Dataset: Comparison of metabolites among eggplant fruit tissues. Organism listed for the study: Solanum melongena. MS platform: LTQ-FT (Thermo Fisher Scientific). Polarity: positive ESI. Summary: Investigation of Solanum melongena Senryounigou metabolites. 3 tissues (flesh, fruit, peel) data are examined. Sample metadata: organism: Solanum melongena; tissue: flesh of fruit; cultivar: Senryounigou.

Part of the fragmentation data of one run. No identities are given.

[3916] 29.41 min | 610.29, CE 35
mz_array = { 192.27, 195.14, 224.24, 236.14, 348.31, 365.30, 366.33, 368.16, 369.22, 395.38, 397.20, 398.29, 399.36, 404.34, 436.33, 448.29, 449.30, 450.37, 577.33, 578.32, 591.28, 592.28 };
intensity_array = { 3, 13, 3, 10, 3, 12, 3, 10, 4, 3, 100, 23, 4, 2, 12, 97, 25, 3, 23, 8, 4, 3 };

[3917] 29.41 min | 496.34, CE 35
mz_array = { 184.12, 185.09, 478.40, 479.45 };
intensity_array = { 42, 4, 100, 26 };

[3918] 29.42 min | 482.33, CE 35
mz_array = { 310.54, 341.36, 342.37, 421.15, 464.12, 465.18 };
intensity_array = { 3, 86, 11, 5, 100, 23 };

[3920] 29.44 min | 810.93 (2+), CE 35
mz_array = { 665.81, 666.45, 671.34, 680.05, 681.09, 722.74, 723.69, 727.75, 736.67, 737.67, 788.18, 793.29, 794.04, 994.41, 995.47, 1065.61, 1066.56, 1164.67, 1165.58, 1166.65, 1221.63, 1222.64 };
intensity_array = { 4, 12, 3, 51, 8, 13, 3, 5, 100, 13, 18, 7, 4, 3, 3, 7, 4, 21, 12, 4, 10, 6 };

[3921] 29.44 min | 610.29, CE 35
mz_array = { 195.08, 224.31, 236.21, 336.21, 365.25, 366.25, 368.21, 380.21, 381.37, 396.41, 397.29, 398.26, 399.43, 436.23, 448.27, 449.33, 450.34, 577.36, 578.32, 591.37, 592.31, 593.34 };
intensity_array = { 17, 3, 8, 3, 15, 3, 12, 3, 3, 5, 95, 25, 3, 13, 100, 26, 3, 24, 8, 3, 3, 3 };

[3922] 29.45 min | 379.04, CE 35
mz_array = { 310.02, 311.14, 312.00 };
intensity_array = { 100, 15, 25 };

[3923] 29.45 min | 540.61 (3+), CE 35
mz_array = { 405.11, 456.37, 491.40, 492.26, 498.04, 509.70, 510.44, 525.62, 526.38, 583.15, 626.37, 679.91, 680.59, 736.39, 737.10, 738.03, 808.40 };
intensity_array = { 3, 3, 21, 2, 8, 14, 4, 8, 3, 3, 3, 11, 5, 100, 100, 4, 3 };

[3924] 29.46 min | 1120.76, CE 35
mz_array = { 570.59, 647.34, 665.32, 666.36, 667.28, 730.22, 784.25, 796.88, 834.69, 835.66, 860.47, 892.53, 893.49, 971.44, 1043.44, 1044.46, 1045.74, 1084.71, 1088.59, 1089.99, 1101.55, 1102.54 };
intensity_array = { 4, 13, 53, 55, 3, 5, 3, 3, 4, 3, 5, 14, 25, 3, 6, 66, 6, 31, 9, 3, 13, 100 };

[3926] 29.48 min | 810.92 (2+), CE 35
mz_array = { 308.26, 666.16, 679.84, 680.57, 681.65, 722.50, 723.12, 727.63, 736.64, 737.54, 787.93, 788.63, 793.30, 794.22, 994.45, 1065.51, 1066.59, 1164.55, 1165.61, 1166.56, 1221.63, 1222.63 };
intensity_array = { 6, 24, 34, 30, 4, 10, 8, 7, 100, 14, 9, 12, 9, 4, 6, 9, 3, 21, 17, 4, 8, 5 };

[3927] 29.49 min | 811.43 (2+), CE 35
mz_array = { 666.16, 667.11, 680.07, 681.06, 722.36, 723.10, 727.61, 736.63, 737.59, 788.20, 789.09, 792.79, 793.58, 994.52, 1065.56, 1066.61, 1164.57, 1165.63, 1166.56, 1221.57, 1222.66, 1223.67 };
intensity_array = { 16, 3, 55, 15, 9, 11, 3, 100, 27, 16, 5, 3, 8, 4, 9, 3, 17, 10, 3, 9, 3, 3 };

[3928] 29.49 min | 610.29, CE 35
mz_array = { 174.13, 195.09, 224.21, 236.20, 365.20, 366.24, 368.30, 369.32, 395.26, 397.27, 398.32, 399.36, 434.40, 436.25, 437.36, 448.28, 449.26, 450.21, 577.31, 578.32, 591.37, 592.38 };
intensity_array = { 3, 16, 2, 8, 12, 5, 12, 3, 4, 94, 24, 4, 3, 12, 3, 100, 24, 5, 19, 7, 4, 3 };

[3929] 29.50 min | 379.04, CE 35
mz_array = { 309.98, 311.05, 312.02 };
intensity_array = { 100, 15, 30 };
